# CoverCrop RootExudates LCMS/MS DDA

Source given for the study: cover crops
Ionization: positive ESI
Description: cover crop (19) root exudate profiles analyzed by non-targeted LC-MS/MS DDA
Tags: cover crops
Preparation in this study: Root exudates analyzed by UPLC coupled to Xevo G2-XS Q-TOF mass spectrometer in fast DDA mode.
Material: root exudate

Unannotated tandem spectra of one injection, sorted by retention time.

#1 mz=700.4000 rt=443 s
#mz,RelativeIntensity
87.047,28
89.058,41
99.040,57
99.047,100
133.090,46
143.076,17
151.084,21
177.113,38
187.095,15
231.135,29
242.060,16
275.181,21
347.212,86
361.158,15
384.016,15
384.125,15
391.239,27
469.084,20
469.100,23
485.060,18
487.192,27
489.257,32
489.282,37
491.243,21
497.253,14
525.248,14
567.182,25
672.366,15

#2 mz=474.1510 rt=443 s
#mz,RelativeIntensity
133.095,25
149.025,72
189.049,25
189.057,39
190.058,85
192.069,38
195.040,36
207.064,30
208.078,43
209.077,28
255.065,34
274.235,24
289.160,34
298.051,73
298.058,31
300.058,56
317.186,34
337.161,26
340.093,23
340.207,23
356.089,33
358.093,100
375.169,24
387.182,26
387.223,24
401.185,24
415.153,26
415.276,29

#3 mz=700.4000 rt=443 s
#mz,RelativeIntensity
89.055,17
89.064,16
99.044,59
133.086,54
140.077,11
152.949,17
177.109,12
177.122,38
231.116,11
231.130,17
262.276,27
275.192,23
339.382,21
347.201,11
347.217,36
349.262,14
364.148,27
445.163,15
445.244,14
489.272,78
595.973,11
664.396,11
679.358,11
682.280,11
683.382,12
683.465,13
684.402,26
700.401,100

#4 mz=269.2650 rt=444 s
#mz,RelativeIntensity
72.081,23
72.087,16
82.043,5
91.054,12
95.083,5
105.073,4
110.076,9
111.024,5
117.067,5
139.107,4
143.091,5
145.103,5
151.145,4
163.157,7
166.079,5
168.025,4
181.103,4
181.920,7
189.033,9
195.035,7
199.107,8
205.068,5
205.160,5
225.151,6
252.267,100
252.279,32
253.268,8
253.278,12

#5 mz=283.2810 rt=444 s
#mz,RelativeIntensity
72.083,29
93.075,4
95.084,5
95.092,13
115.039,5
117.077,4
121.093,4
125.099,5
132.096,12
143.089,4
145.104,3
149.027,12
149.068,3
149.075,6
151.035,4
156.177,4
159.031,3
160.995,4
171.084,3
179.111,4
180.088,5
183.049,4
206.096,4
207.176,4
247.132,7
255.087,4
266.286,100
267.289,13

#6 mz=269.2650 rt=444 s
#mz,RelativeIntensity
72.083,60
81.066,6
96.084,6
99.079,8
103.052,6
104.049,6
105.033,16
105.074,7
106.068,9
107.088,17
121.025,6
121.063,6
128.034,6
131.085,6
149.023,13
153.046,6
157.108,8
164.036,6
171.122,9
173.133,6
174.084,7
181.071,8
181.098,6
193.100,14
211.087,6
212.079,6
213.138,11
252.275,100

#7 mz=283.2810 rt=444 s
#mz,RelativeIntensity
72.083,27
72.940,6
81.038,9
105.063,4
115.008,4
117.079,13
118.073,6
131.084,6
131.091,8
141.078,6
149.022,9
153.070,6
153.998,11
159.083,7
165.138,6
171.106,7
173.086,5
187.070,9
189.016,6
196.098,5
202.099,5
204.988,6
207.078,6
266.287,100
267.283,12
267.297,14
268.169,5
269.135,5

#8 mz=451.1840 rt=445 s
#mz,RelativeIntensity
109.107,7
120.965,7
146.981,42
146.992,10
153.048,7
171.058,10
171.066,17
203.041,11
221.058,46
222.062,12
223.139,5
233.018,51
233.028,22
235.049,7
241.183,4
251.025,9
251.034,20
256.083,5
277.047,4
295.156,5
321.149,12
351.122,100
351.150,6
352.126,22
352.198,5
394.234,6
411.178,5
417.780,5

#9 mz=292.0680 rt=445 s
#mz,RelativeIntensity
77.039,1
79.057,1
85.065,2
91.055,2
95.089,2
97.063,1
98.100,2
107.050,2
118.063,1
123.083,3
141.070,2
143.060,1
157.099,2
165.092,1
176.965,1
207.124,1
211.001,2
217.093,6
218.101,11
219.102,2
230.099,3
230.117,2
246.093,34
256.084,1
274.089,100
275.008,1
275.090,14
275.192,1

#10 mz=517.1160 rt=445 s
#mz,RelativeIntensity
144.081,14
149.019,31
149.029,36
163.077,71
189.056,36
207.064,63
265.111,100
275.193,12
297.036,46
327.195,13
355.083,16
355.101,35
368.972,25
369.994,14
393.223,13
413.112,17
413.130,32
429.273,14
442.053,13
445.280,61
471.169,18
472.187,13
477.227,17
477.288,13
479.793,24
488.040,29
489.324,13
499.283,19

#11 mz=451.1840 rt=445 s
#mz,RelativeIntensity
120.962,5
123.040,7
139.088,6
146.984,18
149.029,5
153.057,7
171.063,21
171.074,6
207.058,7
216.144,5
221.051,15
221.062,31
233.022,47
233.035,15
233.164,6
251.027,20
252.206,5
307.043,5
321.147,14
340.144,6
351.120,100
353.008,11
368.971,10
377.312,7
383.127,6
393.212,15
393.283,11
434.257,9

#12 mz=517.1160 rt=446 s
#mz,RelativeIntensity
149.024,35
164.086,14
189.053,34
207.065,100
208.078,43
247.101,35
265.107,22
297.039,23
341.044,15
355.075,27
368.965,18
396.122,19
413.128,42
418.186,25
425.073,18
429.020,15
431.217,24
438.754,18
443.057,17
445.278,82
445.290,34
448.271,25
473.206,21
473.292,15
477.208,25
481.268,15
485.052,18
488.051,15

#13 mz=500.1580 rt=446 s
#mz,RelativeIntensity
59.050,18
117.093,100
138.034,26
138.098,35
152.108,47
166.125,22
207.065,99
233.181,18
252.206,16
253.204,18
265.105,23
291.126,18
297.037,34
321.121,19
337.023,42
338.029,34
357.218,36
379.138,17
405.119,18
419.221,17
437.095,20
442.203,25
453.105,87
454.107,45
455.108,18
471.231,22
482.313,35
483.217,25

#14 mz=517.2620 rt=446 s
#mz,RelativeIntensity
149.018,11
149.029,18
163.070,11
167.117,16
181.020,27
207.071,61
229.042,17
249.127,15
260.124,11
263.122,11
275.141,11
277.142,16
347.190,20
355.090,28
362.036,14
377.139,10
381.222,11
383.285,19
395.162,10
411.197,11
429.256,11
429.268,15
434.213,21
435.068,16
438.272,12
446.278,16
474.287,12
517.261,100

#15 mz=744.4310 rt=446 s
#mz,RelativeIntensity
89.057,22
99.043,61
99.049,43
133.088,100
143.068,20
153.094,18
177.116,46
187.111,19
231.140,29
275.158,24
275.192,29
276.180,18
319.177,20
319.211,22
347.205,67
392.234,22
399.174,17
489.260,27
489.277,49
490.280,21
533.299,21
556.304,17
570.116,24
576.267,19
655.255,18
656.227,21
726.369,20
727.403,37

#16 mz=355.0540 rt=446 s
#mz,RelativeIntensity
103.052,11
104.035,11
121.023,9
121.028,15
123.119,15
133.028,9
149.025,67
166.076,11
179.087,11
189.052,20
202.909,11
215.079,9
227.160,12
230.099,9
242.175,18
251.044,16
254.882,9
267.147,16
274.142,9
296.185,10
297.031,49
297.041,100
297.057,16
298.052,12
310.177,12
315.166,12
315.180,9
318.146,9

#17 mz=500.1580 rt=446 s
#mz,RelativeIntensity
59.048,23
117.099,100
133.025,15
138.099,16
147.122,16
149.030,61
152.107,31
155.036,15
208.066,23
252.202,32
265.110,30
306.160,18
335.207,17
337.022,67
338.020,23
365.187,24
405.204,19
426.732,18
437.081,23
443.273,20
450.256,22
453.109,40
456.102,23
459.196,21
469.242,22
480.215,34
482.177,16
484.286,27

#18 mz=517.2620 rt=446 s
#mz,RelativeIntensity
125.096,5
149.027,7
171.117,8
173.137,6
191.184,5
207.066,7
215.086,5
223.102,9
248.119,5
251.127,7
265.107,14
272.140,5
273.112,7
291.247,5
344.124,5
390.214,6
410.181,9
425.247,7
429.192,12
429.256,8
445.278,14
453.264,5
455.257,5
457.220,7
472.287,5
499.223,5
499.265,9
517.264,100

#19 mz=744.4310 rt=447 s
#mz,RelativeIntensity
99.046,100
133.088,63
143.103,10
221.141,19
231.122,14
232.128,24
275.196,16
308.118,15
319.216,27
344.228,13
347.207,33
348.204,15
360.202,11
391.229,27
392.250,18
404.238,11
410.084,18
435.275,23
489.265,27
490.277,18
526.774,12
534.293,11
660.823,11
683.385,14
705.093,10
728.433,12
729.418,11
744.427,27

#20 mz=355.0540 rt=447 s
#mz,RelativeIntensity
95.084,6
97.063,6
105.076,13
111.116,7
121.028,6
123.081,6
141.051,6
141.991,7
149.023,53
161.095,6
167.082,8
171.032,6
184.126,6
202.134,6
225.049,7
226.890,6
227.051,6
234.148,6
238.103,16
252.140,7
254.875,29
297.036,100
297.051,18
298.045,7
298.144,6
305.165,6
309.117,16
310.192,11

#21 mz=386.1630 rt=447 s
#mz,RelativeIntensity
95.051,36
105.070,31
149.022,84
169.098,32
178.059,37
179.077,30
182.129,46
189.065,57
195.105,61
205.090,30
216.186,28
217.097,54
227.052,32
229.101,41
229.177,84
246.188,30
253.106,30
271.151,30
272.097,32
277.155,95
288.142,31
304.101,33
304.165,100
339.147,35
353.099,28
359.177,75
363.131,30
369.215,37

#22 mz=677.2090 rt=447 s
#mz,RelativeIntensity
189.047,48
207.067,45
207.076,50
213.153,70
227.157,59
267.125,66
302.011,46
321.096,79
325.240,45
403.210,46
413.048,52
428.009,46
474.186,54
480.667,54
517.164,62
544.391,48
561.255,64
565.591,45
573.768,62
587.325,59
590.180,48
596.116,53
596.791,52
604.374,100
613.960,59
631.301,89
641.285,50
664.253,45

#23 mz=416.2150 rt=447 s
#mz,RelativeIntensity
91.051,23
105.072,53
119.090,19
121.100,23
135.044,19
150.088,22
208.070,28
211.147,35
213.134,27
227.147,21
231.096,20
231.122,25
251.182,21
251.191,24
253.192,24
261.166,19
272.212,32
276.166,34
279.188,25
334.187,30
357.211,33
358.205,23
373.235,27
374.262,28
399.186,26
399.204,21
399.224,37
416.220,100

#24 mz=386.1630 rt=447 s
#mz,RelativeIntensity
127.036,36
133.072,28
140.006,25
161.092,29
179.145,32
203.137,30
205.119,31
212.103,20
223.153,86
225.060,19
229.162,21
237.139,29
241.117,21
258.130,26
259.112,33
261.101,22
263.140,29
281.085,22
301.124,19
304.196,29
305.131,33
305.894,20
345.211,100
345.221,32
346.239,33
357.170,37
368.224,29
369.157,23

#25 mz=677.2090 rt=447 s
#mz,RelativeIntensity
118.073,30
125.024,25
145.088,25
207.062,39
215.124,26
252.084,63
259.276,34
264.127,26
354.240,45
363.158,27
378.202,71
431.136,34
433.936,26
437.037,33
452.231,76
458.241,26
471.223,25
489.218,55
491.767,34
577.925,30
601.307,28
606.549,37
611.782,48
619.323,47
624.249,41
632.287,25
660.393,34
670.261,100

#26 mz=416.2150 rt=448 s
#mz,RelativeIntensity
120.067,35
149.025,38
165.104,29
189.093,39
190.172,29
198.136,31
202.135,57
204.990,41
207.076,70
209.084,58
211.153,29
213.173,37
221.139,40
251.181,55
271.224,100
272.210,51
277.137,34
299.045,45
317.152,54
326.205,32
334.843,68
357.210,81
357.225,62
371.226,31
375.160,33
375.189,37
375.215,34
399.215,44

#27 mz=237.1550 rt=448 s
#mz,RelativeIntensity
70.075,9
79.056,18
82.078,9
91.056,13
95.089,40
103.058,8
105.071,10
109.101,13
111.087,13
119.085,15
119.090,19
121.103,41
128.068,10
136.085,25
137.098,100
137.107,16
155.009,13
155.085,8
168.094,8
175.005,10
175.145,13
177.162,12
179.143,24
191.098,20
191.106,8
191.190,15
197.160,9
209.208,10

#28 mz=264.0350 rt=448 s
#mz,RelativeIntensity
81.072,2
93.994,6
107.087,5
121.028,19
121.034,9
121.082,2
121.107,2
124.148,2
137.095,3
144.028,2
149.025,100
149.034,21
155.977,2
159.123,2
159.130,4
169.060,2
178.085,2
189.056,6
189.069,2
202.167,2
207.066,11
207.081,6
209.135,3
221.146,3
222.092,2
234.053,2
249.141,3
259.079,2

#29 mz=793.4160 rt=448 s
#mz,RelativeIntensity
193.068,1
233.185,1
511.163,1
548.171,1
573.713,1
615.696,1
687.330,1
692.731,1
697.670,1
712.225,1
735.202,1
741.354,1
754.065,1
778.550,1
779.043,1
793.421,100

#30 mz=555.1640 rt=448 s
#mz,RelativeIntensity
149.024,25
158.054,26
159.116,30
189.054,38
191.081,26
207.073,51
221.070,26
229.048,39
265.104,94
265.117,100
266.114,47
277.180,92
316.347,40
323.158,30
352.208,26
353.000,26
381.101,30
394.171,27
399.122,39
402.846,30
411.041,52
453.109,37
454.123,39
458.225,38
493.235,50
497.141,29
525.300,43
537.252,26

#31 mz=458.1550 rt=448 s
#mz,RelativeIntensity
89.058,3
100.115,3
149.019,5
149.027,3
165.089,2
171.124,2
173.109,2
189.064,3
206.120,2
207.067,24
215.148,2
227.087,2
241.197,2
261.230,2
265.109,100
266.109,7
266.120,5
297.029,2
304.129,3
305.242,3
339.208,4
342.078,4
373.165,3
375.172,2
417.228,3
429.097,2
441.251,3
441.292,3

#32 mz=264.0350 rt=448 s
#mz,RelativeIntensity
83.048,2
83.052,2
83.083,2
109.064,2
109.105,2
111.084,2
115.050,3
120.092,6
121.030,17
121.066,2
128.052,2
132.084,2
133.026,2
134.095,3
146.071,2
149.024,100
149.033,37
153.128,2
163.071,2
165.141,2
181.058,2
182.057,3
189.055,2
205.176,2
220.119,2
229.133,2
246.130,2
247.089,2

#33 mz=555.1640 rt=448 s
#mz,RelativeIntensity
133.089,14
138.090,15
141.062,13
171.010,21
175.104,15
207.066,18
209.133,16
250.127,14
255.071,18
265.108,100
277.181,15
298.154,13
328.650,35
331.105,16
331.124,19
332.125,18
379.188,25
383.189,13
397.687,15
427.509,17
436.117,28
444.178,41
514.269,19
521.312,19
523.266,18
526.267,14
537.255,20
546.295,13

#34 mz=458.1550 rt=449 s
#mz,RelativeIntensity
100.080,3
117.096,3
122.107,2
135.073,2
149.021,3
149.029,4
155.098,2
163.096,2
189.048,3
189.060,4
202.047,3
207.067,14
208.071,2
214.099,2
223.123,2
255.088,5
261.991,2
265.110,100
266.109,4
266.123,3
272.049,2
329.162,2
332.195,3
335.155,3
371.189,2
371.211,3
413.214,3
417.246,4

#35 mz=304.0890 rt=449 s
#mz,RelativeIntensity
91.052,12
91.058,26
93.988,20
95.092,15
105.031,55
105.037,100
105.072,19
107.089,20
111.085,15
113.058,12
117.065,19
129.073,19
129.080,12
141.068,28
142.075,15
143.087,21
149.025,43
160.997,13
167.994,15
170.110,11
172.094,20
183.119,27
204.981,80
204.992,37
207.067,18
222.128,12
233.091,14
263.014,13

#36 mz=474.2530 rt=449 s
#mz,RelativeIntensity
89.056,44
109.074,48
113.097,48
121.063,55
149.022,71
149.031,55
190.064,46
191.059,45
217.123,55
221.099,35
227.071,58
247.104,43
248.098,51
251.108,46
265.171,58
293.133,56
332.199,62
333.126,52
334.146,94
351.125,45
355.078,37
392.170,37
393.126,52
413.269,63
431.279,51
439.321,46
457.270,100
465.243,37

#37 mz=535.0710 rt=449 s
#mz,RelativeIntensity
133.079,11
144.083,20
172.020,21
207.067,31
217.129,19
229.036,15
246.108,14
263.131,14
265.107,100
265.125,22
273.130,24
282.076,13
335.118,15
342.197,20
350.194,15
360.071,12
368.199,14
386.692,19
404.131,18
405.192,11
435.075,14
435.302,15
445.214,11
445.239,12
481.313,12
487.289,12
513.740,12
526.280,16

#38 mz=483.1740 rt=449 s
#mz,RelativeIntensity
59.049,28
89.063,69
109.105,33
126.025,28
140.103,50
149.024,88
197.141,73
200.168,35
203.151,52
219.100,44
233.113,53
247.064,28
257.159,34
258.113,55
265.129,35
295.176,60
336.109,35
356.151,47
357.172,39
384.160,38
410.170,40
411.046,47
424.220,44
438.258,32
438.286,37
442.167,35
475.260,59
483.167,100

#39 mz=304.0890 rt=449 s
#mz,RelativeIntensity
91.057,27
105.034,100
105.042,37
117.075,14
119.081,12
128.060,19
129.068,12
141.070,23
143.089,14
149.027,17
153.063,12
155.089,52
157.071,15
158.099,12
160.073,11
167.082,30
168.094,11
171.079,16
171.089,28
182.089,13
183.053,15
188.124,22
198.084,15
204.067,12
204.980,71
204.989,26
244.207,12
287.101,17

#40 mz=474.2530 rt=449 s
#mz,RelativeIntensity
107.085,32
149.029,100
207.062,49
207.074,28
218.137,29
224.086,30
265.115,80
275.157,39
280.136,29
287.169,28
297.042,33
302.062,48
314.179,35
333.133,32
334.153,33
335.149,27
347.159,56
351.127,48
374.261,30
374.304,27
387.170,34
387.252,33
389.123,26
393.230,30
398.156,41
418.207,34
419.208,29
457.266,75

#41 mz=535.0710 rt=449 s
#mz,RelativeIntensity
89.059,28
133.086,26
149.029,36
169.053,28
203.133,36
207.062,41
229.052,92
242.118,24
265.103,100
265.119,53
266.113,30
278.120,25
278.905,36
305.116,55
354.200,46
369.842,45
371.128,38
390.239,24
393.199,26
414.169,67
441.238,34
472.275,28
475.260,26
495.254,31
504.770,32
506.118,30
518.793,32
526.273,51

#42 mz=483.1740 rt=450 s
#mz,RelativeIntensity
89.059,37
139.076,47
161.141,43
189.015,56
226.055,44
247.095,46
249.147,41
259.141,64
279.168,70
281.080,50
302.704,43
304.102,44
305.104,81
313.967,37
320.845,37
328.244,43
335.237,43
384.128,61
409.243,49
419.237,59
425.172,100
425.279,40
429.299,56
441.344,40
443.212,46
447.268,54
460.221,37
466.239,41

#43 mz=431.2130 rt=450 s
#mz,RelativeIntensity
136.078,23
144.003,27
149.028,100
153.059,29
176.138,24
184.888,23
193.084,25
208.057,37
208.068,21
215.105,22
243.097,22
265.087,21
268.152,25
276.160,51
286.787,36
292.226,23
306.163,38
306.261,33
332.248,24
371.203,25
374.176,38
390.153,37
390.197,23
391.150,73
391.206,33
414.220,22
414.275,48
425.085,23

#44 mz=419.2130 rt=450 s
#mz,RelativeIntensity
93.938,40
100.110,40
113.065,100
123.125,35
125.066,44
125.107,82
135.944,35
149.100,67
189.127,38
195.081,54
203.140,47
204.968,48
237.172,52
255.175,52
265.171,37
285.221,36
291.138,37
296.198,35
321.121,45
331.185,63
335.218,46
357.211,83
361.201,98
396.974,70
401.242,43
401.262,48
402.237,76
417.247,35

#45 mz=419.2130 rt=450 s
#mz,RelativeIntensity
81.076,54
100.049,29
114.065,30
149.032,34
189.053,50
196.932,38
205.128,35
229.088,29
235.163,38
238.049,59
248.208,39
251.127,64
255.165,30
267.193,36
270.052,100
280.185,37
305.139,30
315.106,34
331.239,51
340.153,48
346.216,40
359.195,89
363.181,30
375.224,40
378.166,35
391.279,37
401.227,44
401.242,61

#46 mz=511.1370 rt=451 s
#mz,RelativeIntensity
89.052,35
103.059,27
107.089,34
133.083,27
141.070,27
147.121,42
149.029,33
176.121,28
192.094,61
207.073,55
210.109,28
220.115,28
265.101,78
265.114,100
289.128,87
293.135,44
302.118,40
332.218,39
333.259,29
337.154,41
363.145,50
392.308,43
409.151,78
419.223,27
453.116,91
453.160,32
471.207,100
494.285,46

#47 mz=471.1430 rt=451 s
#mz,RelativeIntensity
93.069,11
121.035,17
121.102,12
147.121,15
149.027,70
150.028,18
153.058,39
189.056,100
189.067,29
206.057,11
207.068,54
247.099,18
265.120,22
297.031,37
297.047,25
298.047,20
332.198,12
339.080,14
355.078,34
355.093,20
395.122,12
413.129,12
418.240,15
428.258,11
430.151,25
431.206,18
435.215,20
454.328,22

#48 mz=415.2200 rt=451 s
#mz,RelativeIntensity
57.075,9
98.983,16
98.988,22
101.092,14
101.102,10
102.099,8
125.001,100
125.008,42
133.100,12
143.002,12
143.012,34
149.059,13
151.019,9
173.134,9
199.076,34
203.119,9
225.088,9
225.098,13
226.161,14
243.102,24
254.090,8
259.120,9
295.162,8
356.194,8
375.204,9
379.226,10
397.269,13
415.216,32

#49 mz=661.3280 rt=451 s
#mz,RelativeIntensity
661.277,1
661.342,100
661.416,1

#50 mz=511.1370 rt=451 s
#mz,RelativeIntensity
89.060,25
123.050,20
125.062,23
136.085,23
147.069,20
191.063,20
207.060,21
208.067,57
240.131,23
260.082,21
261.124,39
265.110,100
265.122,48
266.069,85
266.115,30
279.160,34
285.096,21
297.257,32
313.066,22
349.236,48
412.155,23
439.224,38
447.314,22
451.261,27
452.243,34
453.122,46
494.389,62
501.607,35

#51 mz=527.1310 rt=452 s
#mz,RelativeIntensity
97.068,11
133.088,14
170.090,11
210.110,40
225.083,11
229.045,18
235.076,12
249.139,18
265.116,68
303.081,14
305.104,100
306.120,14
353.185,17
358.184,12
373.268,16
394.330,12
411.726,12
417.108,13
454.228,17
465.341,18
492.262,13
493.366,12
499.267,18
505.288,13
505.777,12
509.155,19
510.369,14
513.036,12
